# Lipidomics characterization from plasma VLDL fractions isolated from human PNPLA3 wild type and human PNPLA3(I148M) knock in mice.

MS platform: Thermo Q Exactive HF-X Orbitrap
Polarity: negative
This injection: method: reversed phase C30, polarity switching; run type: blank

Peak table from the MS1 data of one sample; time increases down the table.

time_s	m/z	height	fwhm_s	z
449	650.832	8.7e4	15	-
450	212.882	1.1e5	30	-
450	372.114	8.5e4	31	-
451	353.955	1.1e5	7	-
451	602.916	9.6e4	19	-
451	480.961	8.9e4	9	-
451	514.894	8.8e4	20	-
451	346.997	8.7e4	15	-
451	505.115	8.3e4	6	-
452	452.923	9.9e4	40	-
452	335.052	9.5e4	53	-
452	239.129	9.0e4	16	-
453	458.895	1.6e5	30	-
453	313.072	1.0e5	5	-
454	619.871	8.7e4	26	-
455	634.881	1.7e5	73	-
455	249.118	1.1e5	34	-
455	623.866	9.2e4	31	-
455	508.870	8.7e4	12	-
455	249.212	2.2e5	7	-
456	1105.969	1.3e5	7	-
456	548.883	1.1e5	25	-
456	362.876	8.5e4	11	-
457	224.854	1.5e5	17	-
457	1734.948	1.3e5	110	-
458	748.622	1.3e5	23	-
458	396.892	1.1e5	25	-
458	299.098	9.8e4	8	-
459	737.582	1.0e5	25	-
459	688.959	8.7e4	6	-
459	346.860	8.3e4	6	-
460	245.989	1.4e5	99	-
460	371.876	8.9e4	4	-
460	244.993	8.7e4	16	-
461	763.605	1.3e5	56	-
461	666.845	1.0e5	10	-
461	249.439	9.8e4	12	-
462	248.830	1.2e5	20	-
462	249.964	1.0e5	7	-
463	272.051	1.1e5	31	-
